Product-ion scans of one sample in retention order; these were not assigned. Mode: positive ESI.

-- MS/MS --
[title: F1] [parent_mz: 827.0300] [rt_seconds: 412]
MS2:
[808.314, 100],[809.216, 43],[765.076, 22],[783.410, 15]
[790.339, 12],[694.583, 11],[557.278, 11],[689.201, 9]
[781.258, 9],[722.117, 9],[818.428, 9],[780.094, 8]
[584.674, 8],[719.562, 8],[410.079, 8],[796.338, 8]
[772.777, 8],[435.083, 8],[693.772, 7],[637.184, 7]
[790.903, 7],[628.263, 6],[702.921, 6],[565.221, 6]
[627.317, 6],[371.304, 6],[746.948, 6],[815.182, 6]
[538.399, 6],[727.351, 5],[598.307, 5],[628.883, 5]
[789.617, 5],[782.165, 5],[476.260, 5],[602.980, 5]

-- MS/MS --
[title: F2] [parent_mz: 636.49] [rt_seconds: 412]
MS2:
[618.111, 100],[619.169, 69],[600.961, 26],[591.990, 18]
[600.172, 15],[593.012, 12],[590.970, 8],[590.208, 7]
[627.726, 7],[557.163, 7],[594.474, 7],[582.043, 7]
[586.035, 6],[555.885, 6],[626.913, 6],[576.136, 6]
[622.064, 5],[619.829, 5],[575.011, 5],[550.333, 5]
[520.226, 5],[349.183, 5],[300.252, 5],[335.688, 5]
[574.032, 5],[582.995, 5],[395.985, 4],[494.450, 4]
[420.984, 4],[343.247, 4],[599.663, 4],[322.393, 4]

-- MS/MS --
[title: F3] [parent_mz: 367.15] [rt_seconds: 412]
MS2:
[349.066, 100],[350.101, 23],[348.134, 13],[321.030, 11]
[331.077, 11],[323.033, 8],[305.188, 6],[307.090, 6]
[303.236, 4]

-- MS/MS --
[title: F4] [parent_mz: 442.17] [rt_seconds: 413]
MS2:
[424.082, 100],[425.089, 33],[423.194, 22],[406.093, 17]
[398.211, 13],[406.952, 12],[396.026, 10],[397.160, 8]
[380.047, 7],[433.425, 6],[378.156, 6],[388.768, 4]

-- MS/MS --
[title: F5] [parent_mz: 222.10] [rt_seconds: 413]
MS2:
[204.026, 100],[148.027, 66],[129.987, 53],[115.984, 44]
[87.968, 19],[97.954, 18],[144.028, 13],[179.981, 5]

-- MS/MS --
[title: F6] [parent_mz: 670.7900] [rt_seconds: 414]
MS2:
[652.037, 100],[653.094, 78],[626.082, 22],[634.968, 22]
[627.297, 22],[634.198, 18],[616.714, 15],[590.306, 12]
[581.065, 11],[610.883, 11],[661.321, 8],[654.261, 8]
[423.781, 7],[639.215, 7],[591.706, 6],[643.216, 6]
[636.354, 6],[606.877, 5],[598.139, 5],[635.673, 5]
[474.034, 5],[607.892, 5],[556.862, 5],[642.336, 5]
[605.110, 4],[288.197, 4],[538.184, 4],[625.328, 4]
[599.115, 4],[571.334, 4],[640.302, 4],[525.342, 4]

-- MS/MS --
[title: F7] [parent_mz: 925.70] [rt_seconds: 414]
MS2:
[907.112, 100],[889.081, 23],[828.278, 20],[803.050, 16]
[438.273, 13],[797.334, 13],[607.300, 13],[733.213, 12]
[898.968, 11],[836.075, 11],[826.134, 10],[541.909, 10]
[320.160, 10],[819.412, 10],[825.058, 9],[865.385, 9]
[440.818, 9],[782.171, 8],[916.133, 8],[682.974, 7]
[880.862, 7],[286.197, 7],[513.324, 7],[483.949, 6]
[509.409, 6],[517.115, 6],[521.063, 6],[750.276, 6]
[515.029, 6],[641.342, 5],[863.589, 5],[598.369, 5]
[596.954, 5],[529.454, 5],[540.028, 5],[697.863, 4]

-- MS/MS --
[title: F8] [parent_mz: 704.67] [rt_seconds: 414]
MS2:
[686.106, 100],[687.049, 98],[661.158, 18],[685.580, 16]
[669.096, 16],[668.172, 16],[642.138, 14],[576.391, 13]
[624.019, 12],[660.281, 11],[695.866, 11],[623.179, 10]
[526.902, 9],[599.185, 9],[625.704, 8],[396.233, 8]
[682.212, 7],[688.045, 7],[659.641, 6],[526.375, 6]
[288.287, 6],[572.969, 5],[663.958, 5],[605.298, 5]
[650.120, 5],[600.806, 5],[432.151, 5],[614.865, 5]
[650.697, 5],[644.128, 5],[552.949, 4],[557.753, 4]
[289.169, 4]

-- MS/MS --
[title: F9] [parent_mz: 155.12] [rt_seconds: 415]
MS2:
[72.937, 100],[136.985, 30],[108.872, 17],[127.026, 14]
[94.860, 12],[112.967, 4]

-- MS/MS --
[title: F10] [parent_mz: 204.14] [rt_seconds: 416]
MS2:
[185.978, 100],[169.016, 60],[134.911, 48],[187.099, 41]
[167.961, 17],[125.868, 15],[92.979, 10],[189.090, 9]
[162.032, 7],[107.040, 7],[129.985, 7],[108.968, 7]
[176.022, 7],[153.097, 6],[160.051, 6],[94.964, 4]
[202.029, 4]

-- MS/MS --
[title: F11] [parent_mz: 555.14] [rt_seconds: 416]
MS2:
[537.130, 100],[536.229, 31],[538.112, 20],[511.197, 16]
[519.130, 16],[509.084, 8],[518.359, 7],[492.208, 6]
[493.046, 6],[494.109, 6],[510.319, 5],[520.143, 5]
[546.156, 4],[523.197, 4],[495.095, 4]

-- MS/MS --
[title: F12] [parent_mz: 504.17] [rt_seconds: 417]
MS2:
[486.106, 100],[487.094, 39],[469.124, 18],[468.294, 16]
[460.132, 14],[458.134, 11],[450.961, 9],[440.998, 6]
[495.486, 6],[444.182, 5],[494.691, 5],[473.275, 5]
[485.385, 4],[459.174, 4],[441.917, 4],[482.817, 4]

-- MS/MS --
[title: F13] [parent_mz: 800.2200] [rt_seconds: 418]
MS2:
[782.288, 100],[764.031, 30],[783.154, 16],[764.814, 15]
[738.315, 14],[756.056, 13],[536.941, 11],[685.460, 10]
[691.813, 10],[358.002, 10],[746.229, 10],[456.120, 9]
[610.575, 9],[376.353, 9],[753.303, 9],[790.419, 8]
[776.307, 8],[781.529, 7],[612.679, 7],[746.993, 7]
[428.026, 7],[769.310, 7],[500.231, 6],[606.784, 6]
[687.267, 6],[475.966, 6],[510.254, 6],[731.921, 5]
[676.480, 5],[656.293, 5],[762.594, 5],[633.245, 5]
[425.972, 4],[768.250, 4],[629.425, 4],[482.306, 4]

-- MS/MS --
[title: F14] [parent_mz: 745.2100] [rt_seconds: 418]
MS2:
[727.130, 100],[701.195, 18],[709.025, 15],[727.764, 15]
[726.068, 15],[732.212, 11],[691.308, 10],[656.519, 9]
[733.745, 8],[698.252, 8],[657.342, 7],[732.888, 7]
[665.263, 7],[684.816, 7],[524.090, 7],[658.248, 6]
[471.813, 6],[699.139, 6],[708.394, 6],[395.386, 5]
[683.247, 5],[682.191, 5],[736.430, 5],[444.215, 5]
[273.174, 5],[595.117, 4],[692.227, 4],[585.246, 4]
[448.917, 4],[714.483, 4],[409.367, 4],[722.853, 4]
[592.182, 4]

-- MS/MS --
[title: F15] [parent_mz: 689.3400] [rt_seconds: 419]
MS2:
[671.037, 100],[653.032, 20],[654.232, 15],[672.068, 15]
[645.216, 13],[627.176, 12],[644.090, 12],[679.420, 10]
[546.076, 9],[636.137, 9],[608.985, 8],[643.363, 7]
[425.044, 7],[484.268, 6],[601.319, 6],[539.300, 6]
[599.293, 6],[680.862, 5],[610.190, 5],[424.116, 5]
[576.451, 5],[573.449, 5]

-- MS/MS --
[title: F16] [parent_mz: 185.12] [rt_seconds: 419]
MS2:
[167.004, 100],[124.953, 31],[157.015, 12],[149.005, 10]
[138.924, 10],[168.004, 8],[143.131, 6]

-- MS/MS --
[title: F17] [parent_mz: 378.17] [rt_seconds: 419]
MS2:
[360.164, 100],[361.016, 45],[359.213, 32],[342.961, 16]
[334.191, 15],[342.071, 12],[333.148, 11],[332.085, 10]
[369.162, 7],[316.103, 6],[318.282, 4],[331.317, 4]
[341.087, 4]

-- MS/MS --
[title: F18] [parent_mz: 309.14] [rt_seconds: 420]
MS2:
[291.130, 100],[292.037, 30],[290.163, 20],[263.084, 13]
[265.064, 11],[273.080, 11],[264.025, 9],[249.153, 7]
[250.186, 6],[248.098, 6],[299.698, 5],[274.079, 5]
[247.102, 5]

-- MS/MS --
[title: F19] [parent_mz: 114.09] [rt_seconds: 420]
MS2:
[95.888, 100],[78.965, 49],[96.925, 31],[68.908, 11]

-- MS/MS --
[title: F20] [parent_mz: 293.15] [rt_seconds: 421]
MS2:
[275.109, 100],[246.971, 18],[265.089, 14],[276.091, 13]
[249.013, 12],[274.142, 11],[248.182, 7],[233.033, 7]
[261.023, 7],[257.140, 6],[232.094, 5],[230.876, 4]

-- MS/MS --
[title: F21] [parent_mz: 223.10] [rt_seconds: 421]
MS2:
[147.943, 100],[204.993, 72],[204.082, 64],[115.976, 49]
[148.988, 34],[129.958, 27],[87.964, 26],[116.957, 24]
[177.021, 16],[163.025, 16],[131.026, 8],[206.043, 7]
[181.059, 7],[179.994, 7],[88.908, 7],[146.913, 6]
[164.131, 5],[143.993, 5],[191.050, 5],[162.011, 5]
[179.136, 5],[194.959, 4],[165.104, 4],[214.058, 4]

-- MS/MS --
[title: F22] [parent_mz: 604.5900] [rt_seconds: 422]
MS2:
[586.026, 100],[587.048, 83],[569.054, 34],[568.007, 27]
[587.991, 14],[550.991, 12],[560.110, 11],[572.311, 9]
[561.114, 8],[558.018, 7],[543.227, 6],[594.573, 6]
[526.982, 5],[544.087, 5],[507.231, 5],[542.185, 5]
[559.252, 5],[524.223, 4],[550.148, 4]

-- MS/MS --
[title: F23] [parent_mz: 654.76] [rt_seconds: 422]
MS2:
[636.213, 100],[637.046, 50],[618.964, 25],[618.127, 24]
[610.249, 16],[645.365, 14],[609.148, 9],[592.344, 8]
[608.136, 7],[624.348, 6],[600.841, 5],[531.217, 5]
[310.067, 5],[611.408, 5],[597.128, 5],[594.240, 5]
[600.057, 4],[591.063, 4]

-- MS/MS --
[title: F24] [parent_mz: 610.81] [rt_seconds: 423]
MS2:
[593.131, 100],[592.061, 89],[575.053, 24],[573.982, 12]
[567.117, 11],[548.103, 11],[601.648, 9],[594.049, 9]
[566.085, 8],[557.342, 8],[564.456, 8],[579.295, 7]
[531.299, 7],[549.315, 7],[525.239, 6],[523.079, 6]
[550.235, 6],[510.128, 5],[576.112, 4],[570.739, 4]

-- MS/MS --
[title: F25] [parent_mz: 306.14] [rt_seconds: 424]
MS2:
[177.061, 100],[288.111, 69],[289.037, 36],[287.184, 13]
[159.989, 11],[262.149, 7],[260.274, 7],[261.084, 7]
[242.975, 5],[278.147, 5],[274.161, 5],[246.099, 4]

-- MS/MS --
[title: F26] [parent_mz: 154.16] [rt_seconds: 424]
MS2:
[108.998, 100],[135.915, 12],[97.992, 10]

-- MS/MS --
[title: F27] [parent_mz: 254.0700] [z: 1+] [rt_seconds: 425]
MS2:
[87.912, 100],[147.966, 59],[161.967, 58],[179.931, 51]
[129.922, 42],[170.093, 22],[236.039, 22],[115.990, 18]
[101.965, 17],[113.984, 11],[220.051, 7],[158.083, 7]
[176.085, 6],[163.938, 6],[143.889, 5],[138.817, 5]
[211.945, 5],[235.158, 4]

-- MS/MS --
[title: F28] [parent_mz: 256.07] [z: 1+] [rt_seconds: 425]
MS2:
[181.973, 100],[149.963, 91],[87.938, 77],[238.056, 36]
[147.987, 33],[161.980, 26],[222.009, 23],[237.105, 21]
[163.965, 21],[130.006, 20],[88.897, 15],[162.984, 14]
[101.976, 14],[179.991, 14],[148.998, 13],[132.081, 12]
[181.012, 12],[170.028, 11],[116.011, 11],[223.009, 11]
[130.965, 8],[75.886, 7],[171.020, 7],[239.110, 7]
[113.992, 6],[172.055, 6],[195.953, 5],[213.893, 5]
[114.907, 5],[158.054, 4],[224.094, 4],[106.911, 4]

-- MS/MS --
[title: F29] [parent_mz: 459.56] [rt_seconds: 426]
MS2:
[441.199, 100],[442.138, 62],[423.132, 19],[415.128, 16]
[424.071, 13],[416.181, 10],[414.108, 7],[425.111, 7]
[443.188, 7],[450.467, 7],[412.833, 7],[379.189, 5]
[397.141, 4]

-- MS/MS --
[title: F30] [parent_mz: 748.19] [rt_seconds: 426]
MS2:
[730.275, 100],[712.000, 32],[729.706, 31],[686.391, 27]
[704.142, 26],[726.944, 22],[711.053, 22],[731.176, 18]
[713.036, 16],[683.112, 16],[665.163, 15],[729.082, 14]
[558.472, 14],[695.096, 13],[514.552, 12],[505.286, 10]
[716.815, 9],[684.505, 8],[650.305, 8],[723.657, 8]
[583.467, 8],[633.563, 8],[411.464, 8],[236.196, 7]
[450.740, 7],[480.996, 7],[601.231, 7],[572.392, 7]
[474.436, 7],[457.258, 7],[498.901, 7],[670.144, 7]
[632.015, 7],[568.086, 7],[538.151, 7],[717.335, 6]

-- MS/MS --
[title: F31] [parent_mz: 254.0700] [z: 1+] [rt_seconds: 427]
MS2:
[87.932, 100],[148.028, 54],[161.976, 50],[179.909, 49]
[130.015, 37],[170.008, 20],[236.046, 19],[102.003, 16]
[116.046, 13],[222.012, 10],[237.044, 8],[113.990, 8]
[176.054, 7],[180.973, 7],[88.939, 7],[162.992, 7]
[211.935, 7],[148.978, 6],[163.925, 6],[220.052, 5]
[158.035, 5],[171.013, 4],[138.901, 4],[144.043, 4]

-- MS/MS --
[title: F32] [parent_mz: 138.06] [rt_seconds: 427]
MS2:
[95.862, 100],[111.036, 79],[119.999, 77],[109.996, 76]
[96.936, 48],[81.980, 31],[121.095, 31],[129.156, 13]
[94.922, 12],[68.945, 11],[72.065, 10],[108.870, 8]
[123.163, 7],[58.002, 7],[55.896, 5]

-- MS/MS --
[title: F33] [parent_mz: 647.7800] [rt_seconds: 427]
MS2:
[629.125, 100],[630.180, 58],[611.097, 19],[612.120, 18]
[568.338, 15],[603.247, 15],[604.077, 13],[602.257, 9]
[631.137, 9],[557.414, 8],[638.757, 7],[566.296, 6]
[601.218, 6],[586.088, 5],[550.137, 4],[605.407, 4]
[572.314, 4],[638.168, 4]

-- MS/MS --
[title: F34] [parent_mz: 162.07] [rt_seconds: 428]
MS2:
[119.902, 100],[118.876, 38],[143.970, 13],[137.933, 5]
[87.976, 4]

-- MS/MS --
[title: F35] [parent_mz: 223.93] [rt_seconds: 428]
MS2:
[205.990, 100],[205.028, 91],[149.966, 35],[115.946, 35]
[129.972, 30],[147.945, 29],[131.023, 28],[148.983, 27]
[117.035, 25],[131.947, 15],[87.867, 14],[97.990, 13]
[144.980, 11],[144.000, 8],[98.956, 7],[164.963, 6]
[163.039, 6],[177.029, 6],[182.034, 6],[145.980, 5]
[88.893, 5],[178.011, 5]

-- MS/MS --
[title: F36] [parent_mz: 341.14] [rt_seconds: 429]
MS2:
[323.113, 100],[324.036, 19],[294.993, 12],[304.969, 11]
[297.001, 11],[296.060, 7],[322.281, 7],[282.136, 5]
[281.115, 5],[280.185, 4]

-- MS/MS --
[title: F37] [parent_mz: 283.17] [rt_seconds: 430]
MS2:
[133.013, 100],[177.052, 91],[265.024, 71],[88.894, 49]
[239.158, 27],[195.104, 21],[266.155, 14],[220.992, 12]
[264.130, 9],[237.102, 8],[247.135, 7],[274.331, 6]

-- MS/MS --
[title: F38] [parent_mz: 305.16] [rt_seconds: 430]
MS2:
[287.115, 100],[286.199, 30],[288.079, 26],[261.010, 22]
[206.138, 19],[259.134, 17],[273.137, 13],[260.172, 13]
[262.062, 10],[244.077, 10],[296.184, 9],[247.131, 9]
[276.278, 9],[245.074, 9],[277.040, 7],[246.183, 7]
[242.215, 6],[258.044, 5],[233.035, 5],[269.052, 5]

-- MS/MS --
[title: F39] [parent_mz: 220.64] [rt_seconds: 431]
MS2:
[203.040, 100],[202.064, 72],[176.072, 27],[177.029, 22]
[178.052, 20],[192.034, 19],[174.152, 16],[193.066, 14]
[175.012, 14],[164.102, 13],[162.143, 12],[191.097, 12]
[178.976, 12],[204.197, 10],[160.951, 9],[184.024, 8]
[190.170, 7],[160.019, 6],[163.180, 6],[155.110, 5]
[205.181, 5],[146.150, 4],[135.099, 4],[149.174, 4]

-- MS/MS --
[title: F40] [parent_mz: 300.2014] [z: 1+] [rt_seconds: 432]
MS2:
[284.130, 100],[283.030, 62],[255.022, 11],[257.110, 10]
[264.978, 6],[273.013, 6],[256.183, 5],[258.021, 4]
[292.256, 4]

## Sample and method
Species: Spheciospongia vesparium
Instrument: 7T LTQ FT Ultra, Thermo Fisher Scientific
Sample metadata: treatment: exhalent seawater; method: reverse phase LC, positive ESI, FT-ICR; setting: near-shore hard bottom reef; material: seawater dissolved organic matter extract
Study: MetaboLights MTBLS281 - GNPS Sponge exhalent seawater contains a unique chemical profile of dissolved organic matter
